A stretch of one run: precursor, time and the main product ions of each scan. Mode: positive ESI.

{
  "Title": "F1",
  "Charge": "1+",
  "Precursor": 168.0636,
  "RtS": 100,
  "MZ": [84.960, 116.966, 139.982, 126.055, 168.065, 102.970, 85.963, 144.961, 105.963, 120.980],
  "int": [1000, 842, 723, 258, 232, 229, 152, 145, 75, 72]
}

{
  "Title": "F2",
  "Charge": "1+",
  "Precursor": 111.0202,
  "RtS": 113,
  "MZ": [79.018, 88.004, 88.023, 97.010, 83.049, 106.014],
  "int": [1000, 773, 494, 439, 87, 27]
}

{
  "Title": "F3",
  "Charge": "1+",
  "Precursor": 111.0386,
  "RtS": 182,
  "MZ": [79.018, 88.004, 88.023, 97.010, 83.049],
  "int": [1000, 590, 486, 368, 89]
}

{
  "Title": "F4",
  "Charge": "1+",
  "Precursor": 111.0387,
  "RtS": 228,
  "MZ": [79.018, 88.004, 88.023, 97.009, 83.049],
  "int": [1000, 612, 546, 383, 178]
}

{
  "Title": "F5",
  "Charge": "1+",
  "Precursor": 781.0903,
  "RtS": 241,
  "MZ": [535.074, 697.126, 335.006, 399.082, 316.995, 237.028, 479.047, 543.123, 373.021, 255.039],
  "int": [1000, 925, 254, 219, 215, 215, 177, 101, 96, 88]
}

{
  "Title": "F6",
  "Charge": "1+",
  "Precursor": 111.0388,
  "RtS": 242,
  "MZ": [79.018, 88.004, 88.023, 97.010, 83.049],
  "int": [1000, 611, 463, 453, 130]
}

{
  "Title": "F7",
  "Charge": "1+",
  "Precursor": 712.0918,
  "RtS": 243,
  "MZ": [387.986, 293.958, 267.943, 294.002, 243.943, 373.969, 388.993, 285.954, 237.933, 550.035],
  "int": [1000, 549, 496, 354, 303, 93, 85, 73, 66, 66]
}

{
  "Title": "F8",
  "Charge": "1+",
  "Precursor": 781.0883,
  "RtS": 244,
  "MZ": [535.074, 697.126, 237.029, 316.995, 255.039, 479.046, 335.005, 399.085, 373.022, 381.069],
  "int": [1000, 870, 323, 296, 258, 239, 222, 209, 110, 94]
}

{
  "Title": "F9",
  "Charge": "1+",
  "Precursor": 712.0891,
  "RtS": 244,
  "MZ": [387.986, 293.958, 267.942, 294.003, 243.944, 285.952, 550.039, 229.927, 211.917, 241.929],
  "int": [1000, 561, 479, 299, 285, 95, 94, 80, 77, 77]
}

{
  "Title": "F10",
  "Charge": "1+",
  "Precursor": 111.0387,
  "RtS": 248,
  "MZ": [79.018, 88.004, 88.023, 97.010, 83.049],
  "int": [1000, 582, 486, 348, 110]
}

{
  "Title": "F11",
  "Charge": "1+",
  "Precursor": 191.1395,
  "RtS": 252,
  "MZ": [167.977, 163.035, 139.982, 128.071, 116.966, 132.987, 185.983, 133.101, 191.142, 162.967],
  "int": [1000, 576, 572, 373, 349, 297, 249, 151, 90, 64]
}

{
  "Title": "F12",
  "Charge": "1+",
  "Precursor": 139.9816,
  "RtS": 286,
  "MZ": [116.966, 139.982, 80.945, 98.956, 111.968],
  "int": [1000, 555, 140, 58, 28]
}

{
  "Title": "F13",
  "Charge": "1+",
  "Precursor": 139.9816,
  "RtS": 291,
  "MZ": [116.966, 139.982, 80.945, 98.956, 111.969, 114.089],
  "int": [1000, 552, 157, 60, 32, 27]
}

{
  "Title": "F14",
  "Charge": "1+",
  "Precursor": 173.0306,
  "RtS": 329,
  "MZ": [150.014, 122.019, 132.004, 149.979, 99.003, 148.977, 131.968, 130.966, 125.961, 149.940],
  "int": [1000, 638, 195, 137, 102, 92, 56, 54, 53, 47]
}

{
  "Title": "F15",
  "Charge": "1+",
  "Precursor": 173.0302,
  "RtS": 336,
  "MZ": [150.014, 122.019, 132.004, 149.979, 99.003, 148.977, 155.107, 130.966, 95.086, 125.961],
  "int": [1000, 589, 171, 123, 108, 88, 62, 54, 52, 48]
}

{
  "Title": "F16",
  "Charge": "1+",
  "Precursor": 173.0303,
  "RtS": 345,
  "MZ": [150.014, 122.019, 132.004, 149.979, 148.977, 99.003, 118.046, 155.107, 131.968, 81.070],
  "int": [1000, 565, 162, 133, 100, 96, 72, 51, 48, 47]
}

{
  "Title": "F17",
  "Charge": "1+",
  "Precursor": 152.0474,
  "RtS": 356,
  "MZ": [152.047, 88.004, 97.010, 128.034, 115.964, 129.020, 110.060, 134.060, 133.975, 138.980],
  "int": [1000, 102, 61, 36, 29, 22, 12, 10, 9, 9]
}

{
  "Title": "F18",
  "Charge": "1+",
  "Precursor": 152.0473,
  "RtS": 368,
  "MZ": [152.047, 88.004, 97.009, 115.964, 124.076, 110.060, 129.020, 96.995, 88.023, 138.980],
  "int": [1000, 140, 93, 45, 45, 42, 33, 30, 28, 27]
}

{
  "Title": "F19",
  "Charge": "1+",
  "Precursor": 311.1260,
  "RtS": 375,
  "MZ": [216.055, 234.065, 198.044, 84.960, 188.059, 311.126, 102.970, 239.070, 206.070],
  "int": [1000, 187, 148, 136, 83, 53, 28, 22, 22]
}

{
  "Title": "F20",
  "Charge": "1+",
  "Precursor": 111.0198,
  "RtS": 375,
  "MZ": [88.004, 97.010, 79.018, 88.023, 106.015],
  "int": [1000, 545, 393, 213, 31]
}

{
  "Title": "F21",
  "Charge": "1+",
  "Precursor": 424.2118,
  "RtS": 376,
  "MZ": [216.054, 311.127, 234.065, 198.043, 84.960, 188.059, 329.137],
  "int": [1000, 425, 203, 156, 54, 47, 37]
}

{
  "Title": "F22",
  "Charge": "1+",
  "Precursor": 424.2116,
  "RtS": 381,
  "MZ": [216.054, 311.127, 234.065, 198.043, 84.960, 188.059, 329.138],
  "int": [1000, 429, 200, 176, 64, 42, 33]
}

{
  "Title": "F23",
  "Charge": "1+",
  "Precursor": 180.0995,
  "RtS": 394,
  "MZ": [180.100, 122.060, 110.060, 162.055, 149.023, 97.991, 134.096, 162.091, 116.002, 152.108],
  "int": [1000, 318, 226, 112, 49, 38, 26, 19, 18, 12]
}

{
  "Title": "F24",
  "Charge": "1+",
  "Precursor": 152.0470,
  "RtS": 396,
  "MZ": [152.047, 88.004, 97.010, 115.964, 96.995, 133.974, 88.023, 111.020, 138.980, 129.021],
  "int": [1000, 209, 129, 60, 43, 37, 30, 28, 22, 22]
}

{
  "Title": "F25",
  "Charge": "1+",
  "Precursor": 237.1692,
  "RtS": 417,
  "MZ": [213.923, 103.075, 183.912, 203.938, 201.922, 202.085, 231.933, 169.932, 185.928, 219.933],
  "int": [1000, 638, 322, 219, 216, 184, 83, 74, 62, 57]
}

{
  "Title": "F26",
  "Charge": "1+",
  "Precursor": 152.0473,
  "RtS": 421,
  "MZ": [152.047, 88.004, 97.010, 115.964, 88.023, 133.975, 110.060, 138.980, 129.020, 111.020],
  "int": [1000, 312, 172, 95, 55, 53, 39, 35, 34, 34]
}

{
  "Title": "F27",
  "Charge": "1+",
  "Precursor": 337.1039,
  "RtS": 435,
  "MZ": [337.103, 194.115, 166.084, 180.099, 111.019, 141.067, 86.096, 101.923],
  "int": [1000, 98, 53, 23, 12, 11, 11, 11]
}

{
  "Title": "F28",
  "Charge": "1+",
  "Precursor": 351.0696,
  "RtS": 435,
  "MZ": [351.069, 205.085, 173.095, 287.107, 224.125, 90.977],
  "int": [1000, 473, 351, 51, 17, 10]
}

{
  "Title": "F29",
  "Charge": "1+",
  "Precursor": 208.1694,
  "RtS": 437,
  "MZ": [208.170, 84.960, 143.997, 102.970, 125.986, 120.981, 149.060, 162.007, 193.146, 165.115],
  "int": [1000, 268, 109, 59, 44, 26, 14, 13, 7, 7]
}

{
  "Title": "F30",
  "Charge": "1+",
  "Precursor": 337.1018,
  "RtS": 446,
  "MZ": [337.104, 159.080, 191.069, 166.084, 229.040],
  "int": [1000, 77, 36, 26, 15]
}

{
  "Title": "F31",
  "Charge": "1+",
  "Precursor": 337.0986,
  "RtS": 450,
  "MZ": [319.153, 140.870, 326.292, 328.031, 86.097, 97.065],
  "int": [1000, 656, 642, 608, 566, 537]
}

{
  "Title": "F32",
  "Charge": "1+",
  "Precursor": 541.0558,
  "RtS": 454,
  "MZ": [156.011, 271.031, 108.044, 92.049, 116.028],
  "int": [1000, 673, 187, 104, 38]
}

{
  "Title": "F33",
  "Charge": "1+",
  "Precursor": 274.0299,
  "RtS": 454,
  "MZ": [157.015, 159.010, 158.007, 109.048, 156.011, 108.044, 274.030, 93.053, 92.049, 111.063],
  "int": [1000, 927, 753, 695, 653, 570, 397, 297, 244, 90]
}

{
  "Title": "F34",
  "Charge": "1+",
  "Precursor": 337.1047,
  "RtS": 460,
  "MZ": [337.104, 319.152, 219.174, 220.177, 227.022, 163.075, 281.820, 85.893, 162.128, 143.117],
  "int": [1000, 106, 24, 20, 20, 17, 14, 12, 12, 11]
}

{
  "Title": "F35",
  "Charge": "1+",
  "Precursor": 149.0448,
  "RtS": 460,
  "MZ": [105.033, 149.045, 91.058, 125.961, 95.049, 93.037, 130.967, 107.950, 123.020, 131.085],
  "int": [1000, 232, 81, 51, 47, 46, 33, 32, 28, 25]
}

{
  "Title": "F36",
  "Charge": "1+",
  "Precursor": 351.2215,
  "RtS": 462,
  "MZ": [194.115, 351.218, 180.099, 306.138, 153.091, 99.044, 195.053, 123.992],
  "int": [1000, 751, 619, 54, 52, 49, 39, 35]
}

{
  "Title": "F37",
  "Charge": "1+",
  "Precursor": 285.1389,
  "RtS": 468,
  "MZ": [285.138, 156.011, 108.044, 250.180, 114.091, 92.049, 137.096, 267.206, 253.085, 109.101],
  "int": [1000, 706, 269, 195, 171, 117, 83, 74, 61, 33]
}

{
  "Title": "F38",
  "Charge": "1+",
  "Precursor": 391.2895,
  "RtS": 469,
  "MZ": [149.023, 219.174, 167.034, 173.093],
  "int": [1000, 177, 95, 70]
}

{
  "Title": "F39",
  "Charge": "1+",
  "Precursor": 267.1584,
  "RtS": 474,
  "MZ": [267.157, 249.148, 209.117, 133.101, 231.137, 220.907, 99.044, 191.106, 149.096, 189.128],
  "int": [1000, 668, 421, 370, 302, 298, 279, 175, 171, 160]
}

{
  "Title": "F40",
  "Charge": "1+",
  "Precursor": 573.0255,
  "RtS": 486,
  "MZ": [156.011, 287.017, 108.044, 158.007, 92.049, 285.020, 289.014, 157.015, 286.024, 288.019],
  "int": [1000, 617, 263, 214, 95, 92, 63, 58, 28, 27]
}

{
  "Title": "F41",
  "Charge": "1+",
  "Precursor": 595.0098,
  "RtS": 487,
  "MZ": [308.999, 307.002, 310.996, 308.004, 310.002],
  "int": [1000, 146, 111, 43, 38]
}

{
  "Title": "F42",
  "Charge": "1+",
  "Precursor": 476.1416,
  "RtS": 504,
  "MZ": [206.115, 293.013, 476.139],
  "int": [1000, 914, 503]
}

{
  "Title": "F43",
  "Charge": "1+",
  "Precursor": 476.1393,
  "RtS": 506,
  "MZ": [206.115, 293.013, 476.140],
  "int": [1000, 875, 496]
}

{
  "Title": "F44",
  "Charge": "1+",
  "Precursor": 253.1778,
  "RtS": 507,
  "MZ": [253.176, 147.117, 159.117, 217.159, 235.169, 173.132, 133.101, 105.070, 199.148, 235.132],
  "int": [1000, 808, 673, 651, 545, 522, 522, 512, 475, 465]
}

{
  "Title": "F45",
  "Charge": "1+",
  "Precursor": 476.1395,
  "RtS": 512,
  "MZ": [206.115, 293.013, 476.140],
  "int": [1000, 899, 478]
}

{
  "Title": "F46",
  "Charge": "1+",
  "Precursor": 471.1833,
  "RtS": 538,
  "MZ": [471.184, 281.099, 195.063, 299.110, 385.148, 213.073, 367.137, 86.097, 219.175, 411.240],
  "int": [1000, 458, 296, 266, 176, 169, 167, 49, 25, 19]
}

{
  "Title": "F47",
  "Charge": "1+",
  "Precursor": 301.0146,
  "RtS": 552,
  "MZ": [221.059, 186.090, 185.082, 204.033, 283.282, 232.094, 108.068, 226.216, 84.960, 95.085],
  "int": [1000, 274, 117, 77, 70, 31, 29, 22, 21, 21]
}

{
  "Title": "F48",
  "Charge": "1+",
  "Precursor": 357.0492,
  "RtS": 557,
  "MZ": [91.057, 342.997, 324.986, 341.017, 75.026, 93.037, 285.009],
  "int": [1000, 325, 185, 44, 33, 23, 21]
}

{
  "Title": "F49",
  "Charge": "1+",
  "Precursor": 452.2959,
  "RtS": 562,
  "MZ": [233.190, 452.294, 220.112, 177.127, 121.065, 140.069, 217.159, 175.111],
  "int": [1000, 921, 739, 585, 268, 64, 35, 22]
}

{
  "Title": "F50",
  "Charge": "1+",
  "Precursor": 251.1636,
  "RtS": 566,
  "MZ": [149.096, 251.162, 233.154, 107.086, 83.049, 95.085, 123.081, 121.101, 109.101, 215.143],
  "int": [1000, 969, 836, 651, 574, 475, 474, 452, 433, 389]
}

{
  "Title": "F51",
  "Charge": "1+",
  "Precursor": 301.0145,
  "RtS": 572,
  "MZ": [221.059, 186.090, 185.082, 204.032, 107.060, 108.068, 301.015],
  "int": [1000, 289, 111, 94, 25, 24, 22]
}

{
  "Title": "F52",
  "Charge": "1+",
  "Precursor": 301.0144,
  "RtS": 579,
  "MZ": [221.059, 186.090, 185.082, 204.032, 108.068, 301.015, 107.060],
  "int": [1000, 287, 108, 81, 25, 22, 21]
}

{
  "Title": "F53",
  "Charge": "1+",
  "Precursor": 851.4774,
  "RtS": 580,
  "MZ": [851.479, 807.453, 779.458, 669.371, 492.293, 537.314, 639.365, 684.382, 761.451, 710.365],
  "int": [1000, 527, 144, 60, 56, 55, 50, 24, 14, 12]
}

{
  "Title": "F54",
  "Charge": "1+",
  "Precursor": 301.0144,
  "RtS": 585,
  "MZ": [221.059, 186.090, 185.082, 204.032, 108.068, 107.060],
  "int": [1000, 289, 108, 80, 26, 20]
}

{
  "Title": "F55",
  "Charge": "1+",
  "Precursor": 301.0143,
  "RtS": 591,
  "MZ": [221.059, 186.090, 185.082, 204.032, 301.015, 108.068, 107.061],
  "int": [1000, 298, 108, 85, 25, 24, 21]
}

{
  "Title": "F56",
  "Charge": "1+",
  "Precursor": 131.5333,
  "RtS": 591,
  "MZ": [88.004, 97.010, 115.964, 116.972, 86.096, 111.020, 78.999, 100.014, 106.015, 79.018],
  "int": [1000, 540, 328, 72, 44, 30, 27, 27, 25, 24]
}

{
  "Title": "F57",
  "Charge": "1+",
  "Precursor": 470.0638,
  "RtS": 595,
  "MZ": [418.995, 417.016, 402.964, 400.984, 435.027, 420.972, 404.944],
  "int": [1000, 833, 187, 125, 76, 27, 27]
}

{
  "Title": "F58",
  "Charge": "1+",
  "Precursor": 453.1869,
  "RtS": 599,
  "MZ": [281.099, 367.136, 195.063, 140.068],
  "int": [1000, 494, 468, 66]
}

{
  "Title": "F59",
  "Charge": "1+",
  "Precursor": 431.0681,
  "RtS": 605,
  "MZ": [344.977, 91.057, 133.065, 415.037, 326.964, 93.037, 114.073, 167.055],
  "int": [1000, 836, 413, 193, 31, 29, 27, 20]
}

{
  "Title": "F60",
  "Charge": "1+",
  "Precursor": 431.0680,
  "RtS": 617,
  "MZ": [344.977, 91.057, 133.065, 415.037, 326.964, 93.037, 114.073, 399.005, 167.055],
  "int": [1000, 840, 233, 177, 34, 27, 24, 23, 23]
}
